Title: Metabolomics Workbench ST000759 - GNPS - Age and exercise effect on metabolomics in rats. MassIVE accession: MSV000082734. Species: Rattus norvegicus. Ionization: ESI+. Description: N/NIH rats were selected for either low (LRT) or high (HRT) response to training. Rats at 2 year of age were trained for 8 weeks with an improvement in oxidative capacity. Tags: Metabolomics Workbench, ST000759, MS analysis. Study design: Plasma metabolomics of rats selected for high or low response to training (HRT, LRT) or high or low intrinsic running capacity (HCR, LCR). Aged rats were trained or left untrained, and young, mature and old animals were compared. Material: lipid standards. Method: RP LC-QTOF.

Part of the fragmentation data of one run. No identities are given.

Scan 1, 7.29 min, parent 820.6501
{184.0736, 10.7} | {580.5449, 1.4} | {721.5573, 1.2} | {760.5043, 1.9} | {762.6014, 100.0} | {820.6522, 22.0}

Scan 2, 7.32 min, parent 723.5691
{297.2996, 1.1} | {579.5340, 3.3} | {580.5380, 27.1} | {581.5414, 21.3} | {582.5429, 100.0} | {723.5623, 92.0}

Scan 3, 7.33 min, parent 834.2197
{207.0318, 1.5} | {223.0630, 4.5} | {266.9985, 4.9} | {281.0513, 9.0} | {297.0823, 2.8} | {341.0186, 11.5} | {355.0701, 34.8} | {371.1015, 40.5} | {429.0886, 18.8} | {445.1200, 24.5} | {447.1003, 2.1} | {503.1068, 1.3} | {519.1419, 1.1} | {834.2197, 100.0}

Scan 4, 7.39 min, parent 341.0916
{73.0497, 26.0} | {88.1142, 47.6} | {152.0575, 100.0} | {165.0702, 39.1} | {215.0179, 14.9} | {220.9074, 60.3} | {265.0641, 82.5}

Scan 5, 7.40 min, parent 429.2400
{88.1138, 4.1} | {89.1166, 1.2} | {102.1271, 3.5} | {102.1333, 1.9} | {309.1754, 2.2} | {429.2375, 100.0}

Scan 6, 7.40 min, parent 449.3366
{59.0631, 58.6} | {88.1122, 0.7} | {309.2114, 0.8} | {449.3363, 100.0}

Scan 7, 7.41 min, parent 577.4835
{57.0722, 2.3} | {165.0898, 2.6} | {165.0988, 1.3} | {279.2018, 1.7} | {292.0026, 1.8} | {413.2624, 18.9} | {517.4607, 100.0} | {560.2473, 4.9}

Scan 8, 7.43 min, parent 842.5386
{579.5178, 1.4} | {579.5470, 2.9} | {601.4915, 1.5} | {601.5181, 5.4} | {725.5049, 10.0} | {725.5304, 1.6} | {738.4363, 3.3} | {762.6122, 1.7} | {782.4896, 2.3} | {784.5828, 52.7} | {785.6177, 0.6} | {798.4953, 7.7} | {842.5438, 100.0}

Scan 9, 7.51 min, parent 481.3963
{88.1137, 49.8} | {89.1161, 28.7} | {90.1216, 7.1} | {132.1443, 4.8} | {223.0609, 3.5} | {257.0030, 14.2} | {281.0535, 4.7} | {361.0089, 14.2} | {361.0330, 4.4} | {384.3708, 3.7} | {413.2715, 4.8} | {421.1070, 3.8} | {421.1909, 3.8} | {481.3963, 100.0}

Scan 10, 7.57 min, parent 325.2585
{88.1128, 100.0} | {127.0869, 8.5} | {180.1761, 15.1} | {181.0607, 16.1} | {196.1509, 12.6} | {208.1700, 38.4} | {224.1752, 22.5} | {238.1546, 39.4} | {265.0671, 36.6} | {267.1308, 11.0} | {283.1758, 11.4} | {307.2219, 32.9} | {308.2027, 30.3} | {325.2629, 47.4}

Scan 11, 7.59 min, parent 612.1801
{147.0641, 2.0} | {221.0841, 4.5} | {266.9995, 4.3} | {268.9991, 2.4} | {281.0515, 3.7} | {282.0575, 2.0} | {283.0510, 3.8} | {355.0703, 12.3} | {356.0658, 8.8} | {357.0692, 23.8} | {401.9839, 1.6} | {402.9804, 2.2} | {417.0316, 2.9} | {612.1831, 100.0}

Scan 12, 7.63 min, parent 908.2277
{281.0500, 7.6} | {297.0811, 3.9} | {341.0199, 6.7} | {355.0683, 23.3} | {371.0993, 19.5} | {429.0823, 10.5} | {429.1030, 2.9} | {445.1109, 10.9} | {699.2530, 3.1} | {783.3226, 6.6} | {784.5714, 5.3} | {813.3585, 3.4} | {848.4334, 4.3} | {908.2374, 100.0}
